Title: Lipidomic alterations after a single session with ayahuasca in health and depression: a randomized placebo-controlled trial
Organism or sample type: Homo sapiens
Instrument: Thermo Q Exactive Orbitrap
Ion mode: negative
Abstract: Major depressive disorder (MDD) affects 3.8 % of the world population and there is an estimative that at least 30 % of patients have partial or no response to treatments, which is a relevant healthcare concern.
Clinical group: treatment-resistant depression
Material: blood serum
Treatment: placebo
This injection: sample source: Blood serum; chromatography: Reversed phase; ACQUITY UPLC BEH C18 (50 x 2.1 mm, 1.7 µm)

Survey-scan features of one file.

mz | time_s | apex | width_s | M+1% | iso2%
141.0243 | 611 | 1.5e5 | 22 | - | -
217.0169 | 611 | 1.5e5 | 9 | - | -
341.1962 | 611 | 1.3e5 | 13 | - | -
203.9826 | 612 | 2.2e5 | 22 | - | -
375.2026 | 612 | 1.9e5 | 24 | - | -
300.2626 | 612 | 1.9e5 | 20 | - | -
711.3034 | 612 | 1.9e5 | 19 | - | -
487.2901 | 612 | 1.8e5 | 17 | - | -
275.0261 | 612 | 1.7e5 | 7 | - | -
347.1711 | 612 | 1.6e5 | 4 | - | -
211.1339 | 613 | 2.1e5 | 14 | - | -
407.2651 | 613 | 1.7e5 | 5 | - | -
430.8357 | 613 | 1.7e5 | 4 | - | -
100.9336 | 613 | 1.6e5 | 6 | - | -
180.0666 | 613 | 1.5e5 | 44 | - | -
201.0768 | 613 | 1.7e5 | 31 | - | -
415.1976 | 613 | 1.7e5 | 4 | - | -
665.6097 | 614 | 2.0e5 | 7 | - | -
630.3414 | 615 | 2.6e5 | 12 | - | -
501.4164 | 615 | 2.0e5 | 4 | - | -
199.1338 | 615 | 1.8e5 | 6 | - | -
369.3010 | 615 | 1.7e5 | 38 | - | -
299.1496 | 616 | 2.6e5 | 26 | - | -
572.8229 | 616 | 2.5e5 | 6 | - | -
257.1395 | 616 | 2.4e5 | 32 | - | -
393.1714 | 616 | 2.3e5 | 9 | - | -
383.9836 | 616 | 2.2e5 | 4 | - | -
239.1287 | 616 | 2.0e5 | 8 | - | -
387.2026 | 616 | 1.6e5 | 29 | - | -
200.9451 | 616 | 3.1e5 | 11 | - | -
271.1189 | 616 | 2.2e5 | 32 | - | -
345.1554 | 616 | 2.1e5 | 15 | - | -
156.9984 | 616 | 1.9e5 | 27 | - | -
101.0608 | 616 | 1.8e5 | 6 | - | -
316.9243 | 616 | 1.7e5 | 6 | - | -
389.0765 | 617 | 3.7e5 | 64 | - | -
537.3124 | 617 | 2.8e5 | 17 | - | -
300.0808 | 617 | 2.8e5 | 27 | - | -
331.1762 | 617 | 2.3e5 | 11 | - | -
332.8840 | 618 | 3.1e5 | 6 | - | -
354.9253 | 618 | 1.9e5 | 7 | - | -
264.1605 | 618 | 1.8e5 | 6 | - | -
227.1652 | 618 | 1.7e5 | 6 | - | -
327.2542 | 618 | 1.6e5 | 9 | - | -
228.2049 | 618 | 2.4e5 | 38 | - | -
419.2281 | 618 | 2.3e5 | 8 | - | -
357.1917 | 618 | 2.1e5 | 8 | - | -
242.1762 | 618 | 2.0e5 | 14 | - | -
320.9966 | 618 | 1.6e5 | 5 | - | -
174.9924 | 619 | 2.9e5 | 34 | - | -
252.9785 | 619 | 2.1e5 | 4 | - | -
524.9830 | 619 | 1.9e5 | 5 | - | -
378.0585 | 619 | 1.8e5 | 24 | - | -
465.5771 | 619 | 1.4e5 | 6 | - | -
318.0366 | 620 | 3.8e5 | 51 | - | -
380.0326 | 621 | 4.2e5 | 22 | - | -
643.3554 | 621 | 3.8e5 | 32 | - | -
331.1398 | 621 | 2.6e5 | 24 | - | -
360.0169 | 621 | 2.5e5 | 19 | - | -
216.0044 | 621 | 2.4e5 | 15 | - | -
597.2176 | 621 | 2.1e5 | 9 | - | -
464.0160 | 621 | 2.1e5 | 6 | - | -
557.2997 | 621 | 2.1e5 | 5 | - | -
156.9441 | 621 | 3.8e5 | 36 | - | -
423.4209 | 621 | 3.7e5 | 29 | - | -
254.9066 | 621 | 2.7e5 | 16 | - | -
401.2179 | 621 | 2.6e5 | 24 | - | -
494.8282 | 621 | 2.6e5 | 7 | - | -
661.5257 | 621 | 2.4e5 | 19 | - | -
397.9309 | 621 | 2.4e5 | 6 | - | -
304.9642 | 621 | 2.2e5 | 14 | - | -
217.1081 | 621 | 2.1e5 | 21 | - | -
396.9829 | 622 | 4.5e5 | 45 | - | -
213.0256 | 622 | 3.2e5 | 71 | - | -
339.3267 | 622 | 2.4e5 | 8 | - | -
389.1818 | 622 | 1.9e5 | 9 | - | -
400.8710 | 622 | 1.7e5 | 6 | - | -
973.7835 | 623 | 4.4e5 | 6 | - | -
141.0116 | 623 | 4.4e5 | 13 | - | -
336.9518 | 623 | 3.8e5 | 26 | - | -
459.3275 | 623 | 2.9e5 | 10 | - | -
253.2173 | 623 | 2.4e5 | 35 | - | -
375.8942 | 623 | 3.7e5 | 18 | - | -
268.9015 | 623 | 2.9e5 | 27 | - | -
287.1139 | 623 | 2.5e5 | 9 | - | -
300.9121 | 623 | 2.5e5 | 22 | - | -
178.9429 | 623 | 2.3e5 | 7 | - | -
437.2763 | 623 | 2.2e5 | 11 | - | -
765.3404 | 624 | 3.7e5 | 30 | 68 | -
312.8990 | 624 | 3.2e5 | 38 | - | -
314.8734 | 624 | 3.2e5 | 32 | - | -
216.9179 | 624 | 2.5e5 | 29 | - | -
449.0980 | 624 | 2.5e5 | 33 | - | -
183.0330 | 624 | 2.5e5 | 26 | - | -
644.3573 | 624 | 2.2e5 | 4 | - | -
440.9494 | 624 | 2.2e5 | 12 | - | -
602.3108 | 624 | 1.9e5 | 6 | - | -
684.5973 | 625 | 3.1e5 | 23 | - | -
421.2995 | 625 | 2.7e5 | 6 | - | -
617.2687 | 625 | 2.3e5 | 8 | - | -
734.5675 | 625 | 2.3e5 | 8 | - | -
592.9209 | 625 | 2.2e5 | 16 | - | -
169.9287 | 625 | 2.0e5 | 16 | - | -
291.0076 | 626 | 4.3e5 | 34 | - | -
294.8884 | 626 | 4.3e5 | 41 | - | -
332.8841 | 626 | 3.3e5 | 5 | - | -
431.2284 | 626 | 3.1e5 | 15 | - | -
319.0337 | 626 | 2.4e5 | 4 | - | -
537.2919 | 626 | 2.4e5 | 13 | - | -
534.8210 | 626 | 3.2e5 | 17 | - | -
416.9417 | 626 | 2.6e5 | 12 | - | -
141.0615 | 626 | 2.4e5 | 58 | - | -
275.9713 | 626 | 2.1e5 | 5 | - | -
733.5661 | 627 | 3.4e5 | 31 | - | -
496.8902 | 627 | 2.9e5 | 19 | - | -
101.0608 | 627 | 2.5e5 | 5 | - | -
317.1968 | 627 | 2.2e5 | 12 | - | -
695.6306 | 628 | 3.9e5 | 6 | - | -
550.8399 | 628 | 3.7e5 | 38 | - | -
442.9798 | 628 | 3.3e5 | 43 | - | -
338.9135 | 628 | 3.0e5 | 35 | - | -
650.7990 | 628 | 2.8e5 | 17 | - | -
185.0819 | 628 | 2.6e5 | 40 | - | -
825.3071 | 628 | 2.5e5 | 6 | - | -
636.3255 | 628 | 2.2e5 | 6 | - | -
537.6764 | 628 | 2.2e5 | 7 | - | -
526.3313 | 628 | 4.2e5 | 25 | - | -
593.3180 | 628 | 3.6e5 | 27 | - | -
203.9827 | 628 | 2.6e5 | 19 | - | -
113.0608 | 628 | 2.3e5 | 9 | - | -
285.2708 | 628 | 2.3e5 | 6 | - | -
224.9929 | 628 | 2.3e5 | 6 | - | -
421.2025 | 628 | 2.3e5 | 6 | - | -
612.3666 | 628 | 2.1e5 | 5 | - | -
346.8786 | 628 | 1.9e5 | 6 | - | -
209.0043 | 629 | 4.5e5 | 26 | - | -
199.0976 | 629 | 2.7e5 | 24 | - | -
287.9116 | 629 | 2.6e5 | 16 | - | -
661.6138 | 629 | 2.3e5 | 12 | - | -
572.8764 | 630 | 3.5e5 | 39 | - | -
216.0044 | 630 | 2.8e5 | 31 | - | -
418.9546 | 630 | 2.6e5 | 35 | - | -
285.0262 | 631 | 3.3e5 | 48 | - | -
572.8229 | 631 | 3.3e5 | 11 | - | -
203.0295 | 631 | 2.9e5 | 24 | - | -
256.9460 | 631 | 4.4e5 | 43 | - | -
663.6293 | 631 | 4.4e5 | 9 | - | -
689.5575 | 631 | 4.3e5 | 55 | - | -
328.8846 | 631 | 3.5e5 | 41 | - | -
465.4310 | 631 | 3.4e5 | 33 | - | -
510.9184 | 631 | 3.2e5 | 19 | - | -
375.2935 | 631 | 3.2e5 | 33 | - | -
563.2798 | 631 | 3.0e5 | 10 | - | -
328.9589 | 631 | 3.0e5 | 21 | - | -
487.2901 | 631 | 2.9e5 | 19 | - | -
331.1397 | 631 | 2.8e5 | 10 | - | -
224.0232 | 631 | 2.7e5 | 10 | - | -
456.9349 | 631 | 2.6e5 | 4 | - | -
112.9824 | 631 | 2.3e5 | 9 | - | -
490.2508 | 631 | 2.1e5 | 7 | - | -
141.0111 | 632 | 4.4e5 | 18 | - | -
355.0106 | 632 | 4.1e5 | 63 | - | -
350.8501 | 632 | 4.0e5 | 36 | - | -
621.2075 | 632 | 3.9e5 | 27 | - | -
676.2923 | 632 | 3.9e5 | 26 | - | -
711.3423 | 632 | 3.9e5 | 11 | - | -
483.0017 | 632 | 3.6e5 | 14 | - | -
156.0013 | 632 | 3.2e5 | 54 | - | -
369.3012 | 632 | 3.0e5 | 13 | - | -
468.8365 | 632 | 2.9e5 | 23 | - | -
480.3252 | 633 | 4.3e5 | 38 | - | -
366.2703 | 633 | 4.0e5 | 8 | - | -
478.9856 | 633 | 3.2e5 | 17 | - | -
557.3004 | 633 | 3.0e5 | 13 | - | -
216.9885 | 633 | 2.7e5 | 48 | - | -
140.9722 | 633 | 2.4e5 | 35 | - | -
239.1282 | 633 | 2.0e5 | 4 | - | -
315.9273 | 633 | 4.2e5 | 47 | - | -
762.5997 | 633 | 4.0e5 | 21 | - | -
302.9990 | 633 | 3.9e5 | 48 | - | -
630.3418 | 633 | 3.7e5 | 21 | - | -
141.0123 | 633 | 3.2e5 | 4 | - | -
387.2026 | 633 | 3.1e5 | 8 | - | -
275.0263 | 633 | 2.7e5 | 35 | - | -
603.3242 | 633 | 2.6e5 | 6 | - | -
317.1971 | 633 | 2.5e5 | 6 | - | -
490.8192 | 633 | 2.5e5 | 7 | - | -
925.6293 | 633 | 2.5e5 | 5 | - | -
198.9755 | 633 | 2.1e5 | 7 | - | -
548.2977 | 633 | 2.0e5 | 5 | - | -
561.4522 | 634 | 4.0e5 | 14 | - | -
634.3280 | 634 | 3.9e5 | 19 | - | -
621.4734 | 634 | 3.9e5 | 16 | - | -
592.9214 | 634 | 3.5e5 | 25 | - | -
511.3308 | 634 | 3.3e5 | 26 | - | -
556.8568 | 634 | 3.2e5 | 40 | - | -
287.0446 | 634 | 2.5e5 | 38 | - | -
693.2467 | 634 | 2.1e5 | 6 | - | -
478.9337 | 635 | 4.3e5 | 12 | - | -
252.9787 | 635 | 3.2e5 | 11 | - | -
